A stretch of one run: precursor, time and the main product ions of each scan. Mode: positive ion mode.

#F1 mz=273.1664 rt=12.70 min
122.1040(42)
125.0689(51)
134.0962(40)
135.1238(36)
168.0852(32)
174.1277(28)
175.1035(22)
177.1691(52)
203.1995(51)
212.1393(39)
244.1114(36)
257.1618(39)
273.1653(100)

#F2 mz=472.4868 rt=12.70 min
116.0569(9)
117.0570(8)
143.0427(9)
161.0917(9)
165.0592(10)
172.1160(23)
173.1128(9)
178.0631(9)
215.1223(8)
259.7633(9)
261.1445(9)
268.0175(9)
270.9811(8)
283.7220(10)
337.3051(8)
345.1768(8)
346.1353(8)
363.2799(9)
368.1825(10)
371.2859(8)
376.1459(10)
427.2693(8)
429.2505(9)
439.7677(9)
458.3373(10)
469.3560(11)
469.5219(10)
472.4908(100)

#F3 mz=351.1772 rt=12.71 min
95.0953(29)
123.0421(100)
123.1156(37)
133.0771(29)
161.0538(36)
161.0942(26)
191.0672(28)
193.0845(67)
201.1252(28)
207.0478(28)
211.0449(34)
213.1145(34)
216.0358(36)
217.0785(31)
235.0880(42)
235.1216(26)
245.1481(24)
246.1494(37)
263.1812(32)
265.1092(29)
279.1542(34)
293.1356(31)
293.1731(34)
305.1805(34)
316.2632(30)
349.1813(84)
349.2267(28)
351.1749(65)

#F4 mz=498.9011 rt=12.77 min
121.1031(8)
123.1553(8)
137.0929(7)
158.9639(100)
195.0990(7)
205.0789(9)
223.1050(7)
226.9524(61)
235.1368(7)
254.2857(15)
255.1168(8)
273.1643(8)
282.3174(14)
286.3127(11)
315.1952(8)
319.1866(8)
330.1423(8)
398.2680(9)
433.3716(9)
441.1711(8)
453.2466(8)
457.2470(7)
495.5644(13)
496.2732(10)
496.3219(8)
496.3687(10)
496.5543(22)
496.8278(12)

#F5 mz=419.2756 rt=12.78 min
63.9271(9)
112.0470(9)
123.0799(8)
123.1376(9)
163.1114(8)
171.0371(9)
177.0897(8)
209.0804(8)
217.0433(8)
237.0727(8)
241.0672(8)
250.1123(8)
281.1297(8)
281.3333(8)
310.3517(8)
321.2095(9)
351.2008(9)
357.1979(9)
357.3183(15)
359.2266(10)
359.2661(12)
361.2380(14)
363.1851(8)
401.3006(11)
417.1918(11)
417.2553(23)
417.2882(23)
419.2730(100)

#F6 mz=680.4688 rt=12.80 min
99.0839(28)
128.9581(25)
136.1157(22)
158.9623(34)
177.1133(23)
183.0155(37)
226.9519(30)
253.1017(23)
265.1347(22)
305.1383(22)
305.1696(22)
345.1209(22)
447.3121(22)
457.3571(32)
522.6005(23)
547.4407(24)
551.3300(100)
607.5918(25)
608.3986(25)
612.3896(28)
642.9545(23)
649.9227(22)
663.4680(35)
663.5822(28)
677.3902(27)
677.4396(42)
678.4366(48)
680.4646(86)

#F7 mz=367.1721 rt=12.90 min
111.0775(52)
124.0821(56)
125.1018(56)
127.0394(48)
133.0997(51)
137.0948(56)
146.9993(44)
164.9181(100)
167.0669(40)
177.1129(52)
185.1276(46)
193.0860(66)
211.0905(44)
217.1130(40)
223.1281(47)
231.0944(43)
231.8423(42)
235.1452(52)
251.0441(44)
251.1234(49)
252.1238(41)
255.1382(44)
257.1068(54)
291.1568(62)
301.1353(43)
309.2086(43)
335.1472(42)
365.1893(89)

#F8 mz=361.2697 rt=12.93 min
106.0638(30)
108.0800(24)
119.0836(26)
123.0473(37)
132.9901(28)
158.9640(100)
171.0661(28)
176.0083(29)
178.0926(27)
190.9822(26)
191.0688(38)
221.1002(30)
230.1857(27)
242.0482(24)
243.1426(42)
249.0971(27)
260.0237(27)
271.1520(24)
283.1696(23)
284.3027(24)
290.1823(39)
291.1223(25)
293.1634(26)
295.1980(34)
342.2181(40)
358.2903(24)
359.1971(86)
359.2451(26)

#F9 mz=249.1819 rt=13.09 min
121.1055(27)
135.0543(100)
145.1022(42)
229.0395(53)

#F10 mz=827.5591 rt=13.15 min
55.8918(30)
110.0588(32)
158.9610(44)
163.1166(30)
164.1503(28)
195.0996(27)
226.9513(100)
279.0980(31)
286.9195(33)
309.9734(28)
319.2237(57)
321.1255(32)
321.2028(28)
334.8754(28)
352.2987(29)
352.9056(35)
362.9309(70)
380.9009(28)
420.8850(60)
430.9174(40)
440.2315(29)
759.5748(77)
760.5738(69)
771.8788(31)
823.5047(29)
824.8361(28)
825.5595(38)
825.7092(28)

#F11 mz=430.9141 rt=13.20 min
90.9772(5)
95.0510(5)
125.0648(6)
129.0536(7)
139.0109(6)
158.9648(100)
159.9730(6)
161.0139(5)
166.9240(5)
193.0786(5)
203.0981(5)
223.1681(5)
226.7654(5)
226.9519(39)
249.1760(5)
258.9339(5)
299.1201(5)
314.1899(5)
327.1846(5)
345.1558(5)
361.1106(7)
371.2463(6)
387.3270(5)
414.2513(7)
416.9456(5)
429.1776(9)
429.2302(6)
429.2374(5)

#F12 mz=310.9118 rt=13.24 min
95.0937(66)
106.9637(46)
121.0620(46)
135.0456(71)
137.0934(43)
149.1364(42)
164.1048(43)
174.9017(51)
179.0690(57)
181.0882(94)
182.0886(52)
201.0977(61)
219.1369(60)
225.0423(54)
230.8918(43)
231.1141(46)
237.1042(44)
247.0817(51)
247.9083(48)
248.9026(100)
264.8897(57)
265.1068(64)
266.9150(64)
284.9278(50)
309.0707(47)
309.1382(46)
309.1658(66)
309.2057(43)

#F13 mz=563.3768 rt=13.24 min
105.1069(23)
123.0851(23)
133.0822(21)
151.1191(24)
158.9619(56)
168.0884(29)
209.0869(33)
220.9336(81)
226.9548(53)
237.0858(21)
288.9244(100)
294.8893(21)
305.1269(25)
349.1349(21)
373.0500(23)
378.8271(23)
400.8874(22)
417.3196(27)
438.4262(24)
447.3395(21)
459.1957(23)
463.2693(23)
498.3216(23)
546.1821(22)
560.8243(26)
561.3510(47)
561.3926(44)
563.3795(52)

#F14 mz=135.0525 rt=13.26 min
50.9360(31)
95.0858(24)
106.0659(29)
120.0801(40)
121.0876(100)
121.1319(13)
122.0932(28)

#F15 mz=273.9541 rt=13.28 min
92.9589(24)
115.0352(17)
116.9279(17)
127.8870(20)
136.0115(17)
140.9195(46)
141.9238(26)
143.9679(21)
145.0565(23)
149.0607(25)
156.8866(42)
157.1052(30)
158.8890(22)
158.9269(100)
159.8916(20)
163.8979(20)
164.9136(29)
170.9271(29)
176.9402(24)
178.8928(24)
194.0113(18)
198.9381(20)
202.8962(19)
207.9654(18)
214.9129(40)
228.9189(19)
232.9219(22)
248.8675(28)

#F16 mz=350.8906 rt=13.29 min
109.0983(46)
125.0912(43)
137.1303(38)
139.0153(37)
143.0333(45)
156.8883(38)
198.9437(61)
204.9341(42)
214.9186(100)
216.9145(39)
220.8929(39)
232.9312(38)
236.0993(42)
245.8499(40)
249.1502(42)
250.9568(46)
257.9318(40)
265.9039(54)
266.8752(41)
266.9338(43)
268.9570(38)
279.8998(45)
283.0654(38)
291.1627(38)
302.8521(38)
314.0339(56)
328.2178(44)
349.1891(92)

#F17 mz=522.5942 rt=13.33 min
113.0560(18)
119.0831(24)
127.1067(25)
132.1004(22)
170.0100(20)
223.1013(24)
232.9294(19)
279.0935(21)
294.1340(25)
310.1789(20)
320.8234(19)
321.1657(20)
323.1484(22)
348.8129(20)
364.8814(20)
375.2381(20)
388.8380(25)
390.8265(19)
395.9861(27)
403.8031(20)
408.2267(20)
409.9380(24)
415.1079(24)
432.8111(22)
434.6972(23)
451.8141(22)
506.2762(21)
522.5941(100)

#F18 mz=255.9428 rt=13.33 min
84.9874(31)
93.0737(30)
113.9721(29)
140.8866(30)
140.9166(63)
141.0402(28)
149.0650(30)
150.9297(31)
158.9276(72)
158.9938(30)
165.0740(35)
167.8989(29)
183.9102(34)
185.0646(34)
186.9170(29)
188.0577(28)
195.9050(28)
202.9039(41)
204.9283(38)
209.0452(30)
211.1108(35)
214.9155(100)
215.9240(38)
224.9035(30)
229.9249(41)
230.8827(30)
234.9655(30)
243.9210(41)

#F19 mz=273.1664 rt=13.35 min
93.0392(31)
125.0953(35)
140.9169(100)
151.0766(46)
151.1084(37)
156.0015(33)
158.9328(31)
168.0719(34)
170.0075(37)
171.9203(33)
173.9461(46)
174.8961(58)
180.9854(31)
184.1183(39)
186.9316(35)
187.0983(37)
190.8687(34)
193.1301(32)
197.9001(32)
202.8701(34)
209.0799(35)
210.9143(36)
220.0617(42)
220.9306(58)
232.9227(37)
247.8603(31)
253.0856(35)
256.2555(30)

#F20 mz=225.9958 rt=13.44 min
93.0738(36)
97.9715(31)
105.9322(35)
109.0979(30)
120.9566(35)
122.0157(35)
128.9511(36)
129.9702(34)
133.0033(31)
133.0193(37)
134.9569(29)
136.9503(38)
138.9646(91)
141.9897(30)
144.9218(29)
145.9371(32)
148.9484(32)
150.9371(29)
156.9758(100)
163.9253(34)
165.8931(30)
168.9580(31)
177.9165(42)
181.0817(34)
183.8509(32)
183.9859(35)
184.9695(40)
190.0912(29)

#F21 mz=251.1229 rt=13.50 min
121.0243(40)
130.0068(37)
131.0096(45)
131.0916(37)
131.9818(57)
138.9658(84)
142.9974(33)
149.9098(34)
160.9325(49)
164.8367(53)
166.9285(42)
167.9109(44)
177.9109(100)
178.9219(37)
183.9782(45)
184.0673(51)
185.9296(41)
187.9272(41)
190.9240(34)
194.9048(40)
196.9134(34)
196.9832(31)
202.8109(32)
203.9345(44)
208.9365(38)
216.9362(41)
232.8411(28)
234.9529(97)

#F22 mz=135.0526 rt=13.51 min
106.0677(100)
107.0766(59)
120.0803(35)
121.0856(43)

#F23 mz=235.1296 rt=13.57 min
97.9971(38)
113.9636(38)
122.0970(38)
123.9426(52)
138.9632(92)
139.0078(41)
140.9174(50)
146.0069(32)
150.9699(49)
154.9319(47)
161.0029(35)
164.9284(51)
165.8985(34)
166.9564(36)
167.9171(38)
168.9310(61)
172.9552(56)
183.9109(100)
184.9639(47)
194.9516(66)
199.0188(57)
201.0005(43)
201.9214(73)
203.9458(40)
212.9715(40)
213.9253(38)
216.9366(46)
231.1248(61)

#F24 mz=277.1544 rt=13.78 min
113.9613(30)
115.9634(31)
128.9536(29)
145.1162(24)
149.0215(36)
152.9541(25)
162.1340(35)
162.9892(26)
165.9219(26)
167.9276(44)
173.8860(37)
183.9110(55)
184.9242(32)
186.9651(29)
198.9355(100)
199.8652(31)
200.9302(24)
203.8950(27)
203.9376(31)
205.1018(26)
208.9277(26)
214.9662(28)
216.9393(36)
225.9290(27)
228.9546(37)
234.9566(71)
260.2155(36)
275.2172(24)

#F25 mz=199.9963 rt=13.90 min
87.0123(44)
96.9382(68)
106.9488(38)
116.9256(29)
116.9726(40)
120.9529(63)
122.9492(41)
123.9494(36)
138.9535(69)
139.9495(21)
140.9577(64)
142.1252(25)
142.8379(28)
142.9878(29)
156.9638(100)
156.9731(69)
158.9707(40)
159.9744(41)
168.9221(25)
173.9700(44)
174.9724(77)
175.9689(30)
176.9820(38)
194.9853(28)

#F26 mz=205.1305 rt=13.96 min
95.0854(57)
105.0696(39)
115.9654(32)
116.9319(40)
118.0365(31)
118.9725(11)
126.9543(43)
128.9377(35)
130.9570(43)
134.0545(36)
134.9409(46)
134.9571(100)
137.0274(65)
138.9164(45)
138.9650(97)
155.9718(31)
158.9965(45)
159.9441(28)
165.0410(39)
166.9427(47)
168.9143(41)
172.8664(41)
174.9859(55)
176.9755(54)
196.9438(39)
198.9124(52)
200.8850(35)

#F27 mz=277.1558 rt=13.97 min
95.0059(43)
146.9175(39)
168.9246(42)
170.9640(42)
181.9212(57)
182.9332(43)
183.9301(49)
184.9079(35)
191.9399(49)
192.1082(36)
193.9138(38)
194.9129(40)
196.1375(45)
198.9343(45)
199.9229(38)
200.9501(44)
201.0486(50)
212.9224(45)
213.9197(36)
215.2171(34)
216.9424(61)
218.9030(41)
218.9299(37)
234.9496(100)
236.9681(43)
239.0100(35)
239.1269(37)
256.8870(40)

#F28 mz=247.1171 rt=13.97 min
63.0152(5)
101.0569(37)
110.9770(35)
131.0003(39)
135.0519(91)
138.1460(38)
138.9774(23)
140.8963(51)
149.9047(76)
152.9515(100)
155.0435(38)
161.9464(37)
162.9688(42)
164.9822(50)
166.9437(41)
167.0132(16)
167.8785(22)
167.9198(29)
177.9126(41)
178.9190(32)
182.9266(46)
191.9399(45)
194.9309(34)
213.9168(39)

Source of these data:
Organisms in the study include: Acropora, Porites
MS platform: maXis
Method: maXis qTOF positive mode
Extract: 70% methanol
Transect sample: B
Material: coral or algae tissue disc
Setting: Millennium island
Study: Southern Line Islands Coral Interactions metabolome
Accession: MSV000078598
